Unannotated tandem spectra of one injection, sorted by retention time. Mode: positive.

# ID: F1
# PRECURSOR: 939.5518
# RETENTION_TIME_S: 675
556.1956 [43]
557.2007 [23]
558.1971 [9]
574.2081 [9]
629.2227 [100]
630.2314 [48]
631.2292 [22]
632.2312 [5]
647.2382 [4]
661.2497 [9]
662.2561 [7]
939.5446 [8]
END

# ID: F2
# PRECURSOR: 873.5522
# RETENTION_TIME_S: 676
190.1733 [6]
223.1306 [5]
268.1581 [4]
464.2216 [4]
492.2594 [6]
506.2582 [5]
533.2620 [39]
534.2853 [5]
535.2349 [57]
536.2430 [21]
537.2497 [6]
562.2565 [4]
565.2766 [7]
575.2896 [4]
592.2687 [27]
593.2782 [89]
594.2693 [54]
594.3796 [8]
595.1716 [4]
595.2505 [100]
596.2629 [31]
597.2591 [6]
607.3820 [4]
859.4314 [5]
871.5753 [82]
871.6475 [10]
873.5620 [77]
END

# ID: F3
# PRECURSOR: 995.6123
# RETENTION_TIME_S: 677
281.1328 [7]
438.2385 [9]
598.2647 [6]
642.2629 [7]
645.2368 [15]
646.2438 [7]
648.2623 [6]
652.2383 [7]
657.2888 [22]
658.3070 [10]
669.2488 [6]
685.2930 [12]
716.3138 [17]
717.3112 [20]
718.3165 [7]
718.3473 [6]
804.6315 [6]
887.4984 [12]
904.5610 [5]
923.5130 [9]
924.5360 [10]
925.5541 [6]
931.5864 [6]
963.5768 [36]
964.5771 [26]
965.6143 [10]
967.5700 [7]
995.6089 [100]
END

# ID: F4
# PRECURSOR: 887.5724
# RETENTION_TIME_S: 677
119.0854 [5]
359.1343 [5]
421.3049 [5]
531.2407 [19]
532.2315 [4]
547.2187 [6]
547.2489 [6]
548.2399 [6]
575.2701 [9]
591.2572 [30]
592.1646 [4]
592.2725 [11]
593.2878 [10]
594.2984 [6]
594.3974 [4]
607.2513 [7]
608.2649 [14]
609.2707 [43]
610.2820 [17]
611.2824 [4]
612.2498 [6]
827.5353 [6]
827.5790 [4]
849.5496 [7]
869.5291 [4]
885.5125 [6]
885.5716 [6]
887.5633 [100]
END

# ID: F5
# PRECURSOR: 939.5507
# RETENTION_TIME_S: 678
556.1940 [46]
557.2004 [23]
558.1942 [6]
574.2114 [9]
575.2093 [7]
576.2032 [4]
587.2183 [6]
629.2243 [100]
630.2255 [40]
631.2249 [17]
632.2371 [7]
661.2501 [9]
662.2509 [5]
939.5445 [7]
END

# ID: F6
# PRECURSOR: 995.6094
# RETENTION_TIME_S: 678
281.1371 [4]
565.2660 [3]
581.2444 [4]
597.2690 [3]
607.2002 [2]
625.2665 [4]
634.2390 [2]
645.2458 [8]
646.2354 [3]
653.2518 [5]
654.2676 [2]
657.2910 [21]
658.2949 [6]
685.2797 [4]
716.3028 [32]
717.3079 [22]
717.3990 [2]
718.3129 [8]
877.5845 [4]
921.5840 [6]
923.5368 [3]
923.5889 [3]
924.5316 [5]
936.6250 [3]
963.5750 [21]
964.5900 [17]
965.5875 [5]
995.6106 [100]
END

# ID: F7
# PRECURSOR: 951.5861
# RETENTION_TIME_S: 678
525.2363 [9]
538.2219 [9]
553.2507 [8]
555.1797 [9]
569.2383 [8]
570.2748 [7]
571.2493 [16]
573.2054 [10]
581.2458 [7]
597.2330 [68]
598.2561 [19]
599.2352 [10]
600.2499 [9]
613.2504 [20]
614.2640 [16]
627.2137 [25]
641.2561 [23]
642.2715 [7]
645.2131 [18]
672.2748 [41]
673.2957 [31]
677.2414 [34]
678.2512 [15]
891.5779 [10]
919.5536 [22]
920.5594 [24]
947.6711 [13]
951.5825 [100]
END

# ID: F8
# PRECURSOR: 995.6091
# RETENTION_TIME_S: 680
438.2514 [3]
597.2744 [3]
598.2774 [3]
613.3044 [3]
625.2821 [4]
642.2610 [2]
646.2415 [2]
657.2899 [17]
658.3007 [8]
659.2901 [4]
685.2883 [11]
686.2867 [3]
716.3057 [33]
717.3116 [27]
718.3152 [5]
719.3182 [2]
845.5519 [2]
877.5839 [3]
878.5752 [2]
904.5408 [2]
920.5581 [2]
921.5524 [2]
923.5492 [2]
963.5789 [28]
964.5877 [18]
965.5916 [9]
966.5936 [2]
995.6096 [100]
END

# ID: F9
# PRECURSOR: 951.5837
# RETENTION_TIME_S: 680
518.1736 [6]
524.2507 [5]
571.2538 [5]
572.1854 [9]
573.1960 [14]
581.2250 [6]
582.2448 [5]
584.2504 [6]
597.2347 [32]
598.2435 [7]
599.2552 [11]
612.2580 [5]
613.2555 [23]
627.2170 [12]
638.1870 [5]
641.2538 [11]
642.2723 [5]
645.2219 [20]
669.2393 [8]
671.2598 [11]
672.2698 [18]
673.2676 [18]
674.2985 [9]
675.2592 [6]
677.2465 [24]
891.5692 [6]
919.5544 [27]
951.5884 [100]
END

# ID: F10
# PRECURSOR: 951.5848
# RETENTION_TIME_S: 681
397.2475 [6]
525.2532 [6]
555.1928 [9]
570.2784 [6]
572.1937 [9]
580.2267 [6]
597.2362 [35]
598.2344 [10]
599.2425 [6]
613.2618 [13]
614.2543 [7]
627.2135 [17]
641.2476 [17]
642.2722 [7]
645.2156 [15]
646.2214 [7]
672.2853 [13]
673.2905 [13]
675.2432 [7]
677.2437 [18]
876.5430 [7]
891.5571 [9]
892.5526 [6]
919.5558 [18]
920.5744 [12]
921.5561 [7]
949.5710 [7]
951.5879 [100]
END

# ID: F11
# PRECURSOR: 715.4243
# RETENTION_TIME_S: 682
109.1043 [9]
137.1295 [8]
142.9461 [14]
187.1475 [8]
217.2018 [7]
264.2451 [10]
319.2292 [10]
379.2508 [6]
396.1397 [7]
435.3473 [8]
437.2065 [34]
459.1848 [36]
461.1951 [15]
502.4681 [7]
573.4913 [11]
574.4839 [6]
593.5284 [8]
597.4764 [8]
598.4779 [6]
599.5150 [14]
600.4946 [8]
600.5755 [7]
619.4683 [15]
620.4601 [9]
621.4758 [7]
621.5183 [9]
713.3959 [10]
715.4285 [100]
END

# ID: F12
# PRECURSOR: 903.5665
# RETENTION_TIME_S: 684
536.2440 [14]
537.2492 [10]
538.2554 [4]
553.2205 [100]
554.2243 [10]
597.2087 [7]
607.2590 [17]
608.2625 [18]
609.2610 [5]
629.2359 [35]
886.5657 [21]
887.5669 [13]
888.5723 [6]
END

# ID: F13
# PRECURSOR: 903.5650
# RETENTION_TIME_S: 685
536.2412 [17]
537.2474 [19]
538.2549 [7]
547.2270 [4]
553.2209 [100]
554.2227 [11]
597.2081 [6]
607.2545 [36]
608.2606 [29]
609.2694 [6]
629.2351 [33]
886.5629 [47]
887.5671 [24]
888.5684 [6]
903.5743 [5]
END

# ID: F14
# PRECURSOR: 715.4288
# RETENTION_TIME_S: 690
95.0856 [8]
109.1086 [6]
124.9387 [7]
125.0609 [4]
138.1454 [4]
139.0754 [4]
140.1190 [4]
142.9500 [8]
183.9842 [5]
191.1883 [5]
337.2812 [4]
371.1068 [5]
377.1506 [4]
437.2032 [22]
438.1974 [5]
457.2300 [4]
459.1969 [27]
460.2036 [8]
574.4889 [4]
597.4857 [14]
598.4841 [7]
599.5056 [19]
613.4821 [5]
619.4743 [7]
621.4869 [10]
713.4755 [4]
713.5720 [12]
715.4252 [100]
END

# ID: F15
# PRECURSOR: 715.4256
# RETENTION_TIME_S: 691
133.1032 [9]
135.1096 [8]
143.9487 [8]
149.1291 [12]
175.1449 [9]
241.1512 [9]
263.2400 [21]
272.2626 [8]
293.2039 [9]
317.1715 [20]
333.2988 [11]
359.0204 [8]
401.2828 [8]
437.1969 [21]
438.2037 [20]
443.2677 [7]
459.1874 [63]
573.4755 [11]
574.4758 [11]
597.4884 [11]
599.5026 [47]
600.4921 [9]
600.5197 [12]
619.4637 [23]
621.4876 [14]
670.5914 [8]
713.5406 [16]
715.4285 [100]
END

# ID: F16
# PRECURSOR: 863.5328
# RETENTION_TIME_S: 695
481.2274 [27]
482.2306 [10]
496.2067 [11]
497.2177 [8]
498.2255 [21]
499.2328 [10]
511.2087 [4]
524.2073 [9]
525.2086 [22]
526.2175 [7]
584.2247 [26]
585.2326 [100]
586.2347 [40]
587.2374 [10]
861.4837 [12]
END

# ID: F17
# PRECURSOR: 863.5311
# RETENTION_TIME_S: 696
451.2118 [6]
481.2211 [22]
482.2252 [5]
496.2102 [17]
497.2127 [15]
498.2231 [39]
499.2266 [13]
511.1955 [6]
524.2122 [11]
525.2110 [25]
526.2187 [10]
584.2306 [28]
585.2360 [100]
586.2341 [28]
587.2413 [4]
861.4775 [6]
863.5231 [21]
END

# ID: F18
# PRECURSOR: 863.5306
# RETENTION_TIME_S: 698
481.2209 [18]
496.2069 [12]
497.2164 [12]
498.2213 [29]
511.2022 [7]
524.2059 [13]
525.2134 [23]
526.2186 [13]
584.2283 [22]
585.2340 [100]
586.2379 [31]
587.2407 [10]
607.2514 [6]
776.5172 [4]
861.4626 [6]
END

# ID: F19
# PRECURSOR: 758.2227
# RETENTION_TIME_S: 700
149.0429 [17]
167.0552 [50]
225.0440 [39]
226.0448 [9]
239.0935 [53]
240.0966 [13]
241.0957 [9]
281.0529 [22]
283.0437 [8]
285.0092 [14]
299.0611 [100]
300.0625 [36]
301.0635 [21]
341.0208 [17]
355.0689 [28]
356.0720 [29]
357.0725 [9]
359.0295 [55]
360.0284 [26]
361.0247 [13]
415.0405 [34]
416.0439 [11]
417.0312 [12]
429.0869 [21]
430.0954 [12]
503.1085 [23]
504.1055 [9]
505.1071 [8]
END

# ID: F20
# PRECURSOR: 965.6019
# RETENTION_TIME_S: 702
122.0965 [10]
183.0947 [7]
251.2315 [8]
390.1573 [10]
396.1697 [7]
403.2769 [7]
408.1699 [14]
540.3178 [7]
553.2158 [18]
554.2087 [15]
623.2517 [12]
627.2107 [8]
629.2393 [25]
630.2424 [21]
631.2538 [7]
655.2667 [18]
659.2968 [7]
685.1378 [8]
686.2992 [22]
687.2946 [19]
688.2821 [7]
907.5472 [35]
908.5218 [38]
909.5562 [9]
933.5840 [19]
934.6151 [7]
963.5916 [17]
965.6040 [100]
END

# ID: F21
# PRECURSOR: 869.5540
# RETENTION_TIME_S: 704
533.2549 [43]
534.2558 [16]
592.2668 [42]
593.2770 [100]
594.2762 [38]
595.2877 [5]
869.5575 [100]
END

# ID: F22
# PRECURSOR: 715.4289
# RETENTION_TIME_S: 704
95.0872 [4]
124.9409 [11]
142.9485 [18]
151.1541 [5]
243.2097 [4]
247.1038 [4]
275.1642 [4]
311.2350 [4]
437.2063 [40]
438.2112 [5]
459.1861 [22]
460.1824 [11]
461.1978 [8]
597.4702 [5]
597.5021 [4]
597.5359 [4]
599.5009 [12]
601.4896 [4]
613.5056 [4]
619.4683 [8]
620.4815 [4]
620.5151 [5]
621.4751 [4]
621.5167 [5]
713.4087 [4]
713.5549 [8]
713.6740 [4]
715.4319 [100]
END

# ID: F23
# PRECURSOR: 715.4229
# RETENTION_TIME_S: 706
112.0856 [6]
124.9368 [6]
142.9538 [10]
145.0976 [5]
151.1149 [4]
161.1059 [5]
180.0754 [7]
259.1390 [6]
313.2795 [7]
317.2022 [6]
335.2480 [8]
343.2912 [6]
347.2616 [5]
391.1968 [5]
429.3870 [5]
437.2058 [33]
459.1856 [26]
460.1847 [7]
573.4899 [10]
575.5074 [5]
597.4826 [14]
599.5020 [17]
600.4894 [5]
619.4496 [6]
621.4977 [9]
712.5805 [5]
713.6045 [4]
715.4306 [100]
END

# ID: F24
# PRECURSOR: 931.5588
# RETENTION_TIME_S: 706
333.1909 [7]
517.2269 [14]
534.2191 [8]
565.2375 [9]
566.2462 [14]
566.2845 [9]
567.2684 [8]
581.2626 [7]
593.2369 [26]
593.2825 [7]
594.2448 [32]
621.2284 [37]
622.2359 [25]
624.3198 [6]
625.2560 [10]
653.2604 [100]
654.2635 [42]
655.2715 [15]
791.5443 [9]
813.5551 [6]
862.4569 [7]
899.5364 [68]
900.5346 [68]
900.8000 [6]
901.5252 [10]
903.5671 [9]
904.5706 [14]
931.5520 [20]
END

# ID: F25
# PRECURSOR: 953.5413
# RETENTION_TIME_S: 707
528.2056 [6]
534.6286 [4]
554.0096 [6]
565.2670 [4]
571.2437 [4]
572.1971 [10]
573.2012 [8]
614.2622 [4]
628.2214 [4]
630.2866 [5]
631.2549 [7]
632.2642 [4]
643.2094 [100]
644.2167 [39]
645.2302 [20]
646.2034 [7]
661.2499 [5]
675.2383 [31]
676.2365 [9]
677.2357 [11]
822.6718 [4]
953.5337 [30]
END

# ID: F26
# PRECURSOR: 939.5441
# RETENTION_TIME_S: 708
556.1932 [49]
557.1943 [22]
558.1902 [9]
574.2083 [13]
576.2106 [6]
587.2044 [5]
629.2230 [100]
630.2252 [55]
631.2272 [18]
632.2307 [9]
647.2350 [7]
661.2494 [10]
662.2526 [6]
939.5530 [13]
END

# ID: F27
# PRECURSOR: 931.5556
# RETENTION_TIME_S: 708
132.1031 [8]
268.1879 [9]
281.1045 [8]
297.3224 [8]
494.2291 [9]
517.2172 [18]
518.2184 [8]
535.2374 [16]
561.2057 [9]
566.2501 [22]
567.2548 [12]
568.2906 [9]
579.2150 [11]
593.2407 [42]
594.2479 [37]
620.2296 [22]
621.2359 [83]
622.2193 [28]
623.2445 [16]
625.2581 [9]
653.2582 [100]
654.2544 [77]
655.2648 [22]
898.7499 [9]
899.5185 [84]
900.5331 [22]
901.5471 [10]
931.5486 [36]
END

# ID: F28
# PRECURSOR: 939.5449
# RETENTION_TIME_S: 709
556.1938 [49]
557.1930 [27]
558.1976 [15]
574.2060 [8]
575.2089 [7]
587.2141 [4]
629.2217 [100]
630.2235 [46]
631.2281 [26]
632.2188 [7]
647.2266 [4]
661.2528 [6]
939.5371 [9]
END

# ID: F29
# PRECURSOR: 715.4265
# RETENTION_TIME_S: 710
124.9371 [12]
149.0989 [10]
177.1686 [8]
193.1763 [7]
211.1689 [8]
213.1680 [9]
311.2281 [8]
317.2115 [12]
317.2438 [9]
323.2010 [7]
339.2818 [13]
363.7756 [12]
437.2052 [25]
438.2072 [16]
441.3732 [10]
459.1901 [47]
460.1956 [7]
499.2815 [7]
573.4894 [10]
574.4880 [8]
597.4885 [11]
599.5117 [19]
600.5249 [6]
619.4784 [8]
620.4604 [11]
621.4889 [15]
712.5555 [7]
715.4260 [100]
END

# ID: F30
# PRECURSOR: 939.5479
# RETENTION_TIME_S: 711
556.1912 [48]
557.1982 [21]
558.1916 [13]
574.2121 [12]
575.2101 [5]
587.2153 [4]
629.2245 [100]
630.2280 [50]
631.2224 [23]
632.2310 [7]
661.2480 [8]
939.5564 [4]
END

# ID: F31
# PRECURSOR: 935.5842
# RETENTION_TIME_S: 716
302.0612 [4]
551.2639 [6]
552.2733 [4]
556.1942 [48]
557.1900 [13]
558.1901 [5]
569.2682 [4]
574.2031 [9]
575.1819 [4]
575.2161 [5]
587.2258 [7]
596.9193 [4]
623.2597 [6]
629.2187 [100]
630.2248 [21]
639.2796 [7]
647.2676 [5]
661.2513 [10]
831.5787 [4]
859.5828 [7]
876.7703 [4]
932.5536 [5]
932.5917 [7]
933.5709 [5]
935.5810 [11]
END

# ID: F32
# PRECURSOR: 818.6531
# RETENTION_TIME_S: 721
108.0877 [4]
110.1098 [5]
111.1154 [5]
173.1536 [5]
189.1273 [5]
207.1339 [6]
216.1341 [5]
242.1199 [5]
243.1167 [6]
260.1296 [6]
280.1527 [5]
280.2292 [6]
333.2774 [5]
344.2620 [6]
352.1475 [5]
392.2810 [10]
438.2854 [7]
502.0640 [5]
504.4119 [5]
550.4142 [22]
551.4141 [7]
594.3975 [5]
662.5477 [8]
663.5420 [8]
706.5380 [11]
707.5332 [19]
816.2465 [5]
818.6497 [100]
END

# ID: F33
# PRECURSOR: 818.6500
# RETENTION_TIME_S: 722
147.1155 [5]
159.1210 [6]
187.1526 [5]
288.1259 [6]
301.0593 [5]
324.1474 [6]
344.2622 [4]
354.3234 [4]
392.2780 [8]
392.2982 [10]
393.2794 [4]
429.2875 [4]
438.2816 [4]
465.2794 [5]
550.4164 [16]
551.4152 [17]
552.4203 [9]
589.3283 [4]
591.5024 [4]
660.5589 [4]
662.5316 [13]
663.5386 [6]
664.5462 [5]
706.5227 [12]
707.5374 [7]
708.5792 [4]
815.7461 [6]
818.6538 [100]
END

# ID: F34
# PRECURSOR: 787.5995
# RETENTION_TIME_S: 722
124.1266 [10]
124.9330 [6]
151.0586 [6]
155.1021 [6]
163.1437 [7]
187.0360 [25]
191.1077 [7]
198.9731 [11]
216.9854 [10]
242.1221 [7]
258.2468 [9]
281.2295 [9]
282.2748 [5]
327.1436 [8]
337.2952 [6]
363.3203 [8]
366.2667 [9]
384.3671 [9]
463.3476 [7]
473.3179 [6]
508.1981 [9]
623.5672 [5]
624.5607 [6]
691.5262 [9]
748.6125 [6]
783.8954 [13]
787.6017 [100]
END

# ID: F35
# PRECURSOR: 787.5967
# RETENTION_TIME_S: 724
130.0869 [5]
147.1216 [6]
148.1141 [4]
152.0789 [6]
159.1152 [5]
161.1344 [4]
166.0923 [5]
184.0773 [3]
187.0327 [16]
188.0486 [4]
203.1870 [5]
231.0696 [5]
266.1958 [4]
271.2401 [4]
283.1610 [5]
304.1647 [4]
311.1617 [5]
359.0307 [4]
425.3554 [5]
471.4371 [4]
573.4744 [4]
614.4708 [5]
623.5321 [5]
623.5551 [5]
738.4150 [6]
739.4079 [5]
767.4879 [4]
787.5993 [100]
END

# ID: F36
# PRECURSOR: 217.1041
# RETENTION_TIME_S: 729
134.0720 [6]
148.0982 [8]
162.1044 [6]
199.1276 [6]
201.1120 [9]
203.0995 [7]
217.1070 [100]
END

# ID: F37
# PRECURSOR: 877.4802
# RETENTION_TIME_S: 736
283.0191 [9]
286.9895 [100]
287.9907 [6]
304.9999 [19]
877.4792 [87]
END

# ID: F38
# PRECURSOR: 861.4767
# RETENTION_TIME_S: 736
198.9739 [2]
226.9509 [1]
270.9840 [1]
283.0178 [25]
284.0240 [4]
285.0220 [4]
301.2139 [1]
575.5030 [2]
576.5088 [2]
577.5189 [1]
583.2518 [9]
584.2495 [2]
585.2547 [1]
598.4932 [1]
605.2380 [10]
606.2386 [3]
607.2548 [3]
608.2593 [1]
635.4526 [1]
637.4883 [2]
857.5083 [2]
858.5285 [2]
859.5236 [2]
861.4763 [100]
END

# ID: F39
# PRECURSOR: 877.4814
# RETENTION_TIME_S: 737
283.0193 [10]
286.9889 [100]
287.9936 [7]
304.9995 [14]
877.4796 [69]
END

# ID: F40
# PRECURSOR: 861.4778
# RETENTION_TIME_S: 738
226.9505 [3]
283.0165 [42]
284.0215 [7]
285.0239 [9]
574.4902 [2]
575.4991 [4]
576.5106 [4]
577.5225 [3]
583.2498 [11]
584.2475 [3]
597.4760 [2]
598.4781 [2]
605.2349 [8]
606.2352 [4]
607.2426 [5]
609.2720 [2]
635.4589 [2]
637.4810 [3]
737.4194 [2]
789.4614 [2]
791.4949 [2]
793.4941 [2]
857.5165 [6]
858.5100 [5]
859.5283 [5]
861.4758 [100]
END

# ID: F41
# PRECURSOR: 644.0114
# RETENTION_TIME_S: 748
152.0539 [7]
153.0197 [22]
155.0836 [7]
171.0377 [9]
179.0442 [5]
194.9424 [7]
202.1193 [7]
219.8904 [6]
291.9651 [6]
307.0937 [9]
310.8487 [6]
333.8283 [7]
373.7923 [6]
385.1286 [7]
388.2181 [10]
389.8615 [8]
392.1437 [6]
428.7437 [6]
434.9860 [6]
450.9898 [6]
518.7973 [6]
521.2126 [8]
526.0553 [6]
555.8153 [6]
567.7779 [6]
598.2422 [7]
604.7588 [7]
644.0131 [100]
END

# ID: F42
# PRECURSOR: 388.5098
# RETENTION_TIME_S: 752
113.9804 [11]
115.9598 [48]
117.9566 [21]
131.9736 [18]
133.9706 [100]
149.0214 [19]
151.9822 [36]
152.9598 [9]
183.1061 [9]
208.0592 [9]
284.9909 [16]
291.9456 [10]
295.9757 [26]
296.9375 [10]
304.3774 [11]
308.9847 [17]
311.9433 [10]
325.9904 [12]
326.9946 [16]
336.9960 [9]
340.8283 [11]
340.9750 [14]
347.9709 [9]
368.0045 [11]
370.8066 [11]
373.9828 [13]
375.9594 [11]
382.8030 [13]
END

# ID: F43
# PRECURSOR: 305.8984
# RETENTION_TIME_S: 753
156.8909 [11]
161.8689 [7]
166.9898 [7]
171.8592 [9]
172.8631 [36]
174.9021 [27]
190.8712 [41]
192.9080 [12]
197.8871 [6]
202.8718 [8]
204.8532 [8]
208.8809 [60]
215.9014 [15]
218.8685 [16]
222.8581 [17]
224.9063 [12]
225.9081 [7]
226.8931 [100]
230.8901 [10]
236.8785 [8]
240.8962 [7]
244.8625 [10]
246.8644 [23]
248.9026 [8]
254.8881 [15]
255.9211 [7]
264.8752 [16]
282.8839 [18]
END

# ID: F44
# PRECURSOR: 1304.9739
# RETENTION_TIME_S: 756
683.9603 [11]
685.9304 [6]
700.2167 [5]
701.9616 [100]
702.9571 [23]
703.9671 [41]
704.9608 [7]
711.9590 [8]
713.9550 [12]
911.5615 [4]
933.4357 [5]
1304.9668 [40]
END

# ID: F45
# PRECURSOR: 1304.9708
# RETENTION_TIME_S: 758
622.0276 [7]
683.8914 [5]
683.9391 [10]
685.9523 [8]
701.9619 [100]
702.9670 [22]
703.9517 [64]
704.9708 [11]
711.9578 [12]
713.9681 [5]
812.1954 [5]
843.2195 [5]
1015.3602 [5]
1141.9396 [5]
1304.9803 [30]
END

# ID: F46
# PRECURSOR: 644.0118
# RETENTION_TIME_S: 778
143.8573 [7]
218.1143 [5]
246.8369 [5]
313.8442 [6]
316.9536 [6]
355.1911 [6]
422.9286 [11]
425.8912 [5]
426.7653 [5]
435.9807 [5]
437.9554 [6]
518.0063 [14]
521.9831 [5]
523.2739 [5]
524.7952 [6]
529.7574 [6]
540.0212 [5]
541.0068 [5]
582.0219 [8]
590.7002 [8]
599.9811 [5]
602.0190 [21]
603.0262 [5]
622.0412 [5]
624.9898 [5]
638.0171 [6]
639.9723 [10]
644.0092 [100]
END

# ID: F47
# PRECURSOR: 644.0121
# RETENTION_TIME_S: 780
215.0238 [4]
263.9308 [4]
269.1048 [3]
269.9904 [4]
321.0752 [4]
362.7801 [4]
388.8556 [3]
395.9721 [4]
447.9099 [6]
510.7383 [4]
522.6378 [5]
529.7050 [4]
535.0452 [4]
536.0787 [3]
562.0320 [4]
562.2987 [3]
563.9981 [4]
586.8982 [3]
592.9901 [3]
600.0002 [5]
602.0208 [31]
602.2155 [4]
619.9581 [5]
640.9778 [5]
642.0219 [5]
644.0102 [100]
END

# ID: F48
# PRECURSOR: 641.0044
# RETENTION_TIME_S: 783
101.8888 [11]
185.9525 [11]
193.0622 [13]
229.0458 [10]
236.8644 [13]
239.0387 [10]
374.2158 [8]
382.8333 [10]
413.9818 [7]
456.0641 [8]
472.8635 [11]
475.7448 [11]
510.8068 [8]
522.7593 [7]
527.0225 [7]
551.8817 [9]
558.3984 [7]
582.0024 [9]
602.0230 [100]
603.0242 [13]
622.0322 [15]
END

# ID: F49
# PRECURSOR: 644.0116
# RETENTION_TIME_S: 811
125.9879 [3]
322.8031 [4]
343.9854 [4]
362.9102 [4]
397.7649 [3]
413.2516 [4]
423.8723 [4]
457.9699 [3]
477.7182 [5]
482.9079 [5]
484.8817 [5]
517.9914 [4]
518.0556 [3]
522.0099 [5]
540.0041 [5]
582.0284 [8]
583.0097 [3]
602.0162 [15]
602.0779 [3]
604.0340 [6]
639.9730 [3]
644.0059 [100]
END

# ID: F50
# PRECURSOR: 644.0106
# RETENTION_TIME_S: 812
186.9677 [4]
289.9522 [8]
354.0014 [8]
365.1543 [4]
368.8079 [4]
373.9600 [5]
390.9888 [7]
395.9601 [5]
399.0528 [4]
412.9722 [6]
415.0163 [5]
460.1817 [5]
461.2637 [5]
466.8042 [4]
501.1142 [5]
509.9453 [4]
538.0078 [5]
562.0039 [7]
575.9022 [6]
579.9993 [4]
583.0237 [6]
602.0239 [28]
603.0468 [6]
604.0283 [6]
605.0217 [4]
617.9469 [4]
637.9694 [4]
644.0114 [100]
END

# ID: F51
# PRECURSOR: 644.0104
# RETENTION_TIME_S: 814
243.9384 [5]
244.8770 [5]
269.9422 [4]
289.9773 [5]
306.9610 [5]
332.0051 [5]
350.9330 [7]
383.7456 [4]
389.2455 [5]
391.8827 [5]
415.0169 [4]
416.9426 [6]
437.9810 [6]
450.9852 [5]
489.7858 [5]
540.0203 [5]
540.9856 [5]
542.0153 [5]
558.0120 [4]
569.0412 [6]
582.0077 [12]
583.0269 [7]
584.0358 [5]
602.0183 [44]
603.0442 [4]
625.3760 [4]
637.9580 [5]
644.0103 [100]
END

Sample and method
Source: Acer (maple)
Mass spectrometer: maXis
Extract: DCM:MeOH 2:1
Material: maple leaves
Method: maXis Q-TOF, C18, positive ESI
Data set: 3DAtta texana fungus garden
Tags: Atta texana, Fungus-growing Atta texana
MassIVE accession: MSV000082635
